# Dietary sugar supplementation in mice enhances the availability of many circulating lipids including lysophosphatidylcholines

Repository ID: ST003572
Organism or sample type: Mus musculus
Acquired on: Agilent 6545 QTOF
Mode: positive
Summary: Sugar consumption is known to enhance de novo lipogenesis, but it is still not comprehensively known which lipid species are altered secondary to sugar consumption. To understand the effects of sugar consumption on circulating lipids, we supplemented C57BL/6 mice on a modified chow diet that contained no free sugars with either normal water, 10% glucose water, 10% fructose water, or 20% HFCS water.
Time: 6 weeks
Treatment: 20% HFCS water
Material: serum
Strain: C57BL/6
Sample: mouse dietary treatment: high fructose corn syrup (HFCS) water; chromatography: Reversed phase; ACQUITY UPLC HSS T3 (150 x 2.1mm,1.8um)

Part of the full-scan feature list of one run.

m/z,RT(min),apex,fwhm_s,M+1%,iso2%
760.5,1.36,4.1e2,5,-,-
445.3,1.36,4.1e2,5,-,-
273.1,1.36,4.0e2,4,-,-
246.1,1.36,3.9e2,3,-,-
533.3,1.36,3.9e2,4,-,-
467.3,1.36,3.9e2,4,-,-
234.1,1.36,3.7e2,4,-,-
264.1,1.36,3.7e2,6,-,-
504.3,1.36,3.6e2,3,-,-
421.2,1.36,3.6e2,3,-,-
166.1,1.37,2.1e3,6,-,-
217.1,1.37,1.8e3,2,-,-
185.1,1.37,1.7e3,4,-,-
696.4,1.37,1.5e3,6,39,-
181.1,1.37,1.2e3,4,-,-
195.1,1.37,1.2e3,7,-,-
152.1,1.37,1.0e3,6,-,-
169.1,1.37,9.1e2,6,-,-
740.5,1.37,9.0e2,6,-,-
534.3,1.37,8.5e2,6,-,-
253.1,1.37,6.9e2,2,-,-
203.0,1.37,6.0e2,7,-,-
207.1,1.37,5.9e2,17,-,-
401.3,1.37,5.7e2,4,-,-
198.2,1.37,5.4e2,7,-,-
566.4,1.37,4.6e2,5,-,-
200.1,1.37,4.5e2,4,-,-
682.4,1.37,4.2e2,6,-,-
726.4,1.37,3.7e2,3,-,-
710.4,1.37,3.5e2,3,-,-
254.2,1.37,3.5e2,2,-,-
247.1,1.38,1.8e3,5,-,-
167.1,1.38,1.5e3,4,-,-
184.1,1.38,1.5e3,3,-,-
191.0,1.38,1.4e3,5,-,-
242.1,1.38,1.2e3,6,-,-
214.1,1.38,1.1e3,3,-,-
236.2,1.38,1.0e3,7,-,-
150.1,1.38,1.0e3,8,-,-
226.1,1.38,9.6e2,4,-,-
208.1,1.38,9.1e2,4,-,-
490.3,1.38,9.0e2,5,-,-
180.1,1.38,8.2e2,7,-,-
578.3,1.38,7.2e2,6,-,-
495.2,1.38,7.2e2,5,-,-
159.1,1.38,6.6e2,9,-,-
221.1,1.38,6.5e2,6,-,-
292.2,1.38,4.7e2,4,-,-
348.1,1.38,4.5e2,2,-,-
213.2,1.38,4.4e2,5,-,-
489.3,1.38,3.9e2,5,-,-
199.1,1.38,3.8e2,6,-,-
224.2,1.38,3.6e2,7,-,-
154.1,1.39,1.6e3,5,-,-
613.3,1.39,1.5e3,5,37,-
210.2,1.39,9.2e2,6,-,-
167.2,1.39,8.6e2,3,-,-
179.1,1.39,8.1e2,6,-,-
197.1,1.39,7.5e2,8,-,-
451.2,1.39,6.6e2,6,-,-
341.2,1.39,5.2e2,6,-,-
384.2,1.39,5.0e2,4,-,-
168.1,1.39,4.9e2,4,-,-
226.2,1.39,4.8e2,5,-,-
213.1,1.39,4.8e2,6,-,-
178.1,1.39,4.4e2,10,-,-
583.3,1.39,4.3e2,4,-,-
240.1,1.39,4.2e2,4,-,-
228.1,1.39,3.2e2,5,-,-
229.1,1.40,1.3e3,3,-,-
653.4,1.40,9.1e2,6,-,-
503.3,1.40,8.1e2,6,-,-
385.2,1.40,7.8e2,3,-,-
701.4,1.40,7.8e2,4,-,-
550.3,1.40,7.5e2,7,-,-
358.2,1.40,7.3e2,6,-,-
638.4,1.40,6.3e2,6,-,-
237.2,1.40,6.1e2,6,-,-
278.2,1.40,5.3e2,5,-,-
428.3,1.40,4.9e2,6,-,-
292.2,1.40,4.9e2,5,-,-
429.2,1.40,4.8e2,3,-,-
201.2,1.40,4.7e2,4,-,-
539.3,1.40,4.7e2,4,-,-
610.4,1.40,3.8e2,2,-,-
627.3,1.40,3.6e2,3,-,-
251.2,1.40,3.1e2,7,-,-
415.3,1.40,1.9e3,8,-,-
459.3,1.40,1.2e3,7,42,-
657.4,1.40,1.2e3,4,27,-
246.2,1.40,1.1e3,6,-,-
526.3,1.40,1.0e3,5,-,-
462.3,1.40,8.9e2,7,29,-
506.3,1.40,8.1e2,7,-,-
594.4,1.40,6.6e2,6,-,-
555.3,1.40,6.3e2,5,-,-
206.1,1.40,6.1e2,5,-,-
406.2,1.40,5.7e2,4,-,-
197.2,1.40,5.3e2,3,-,-
173.1,1.40,4.7e2,8,-,-
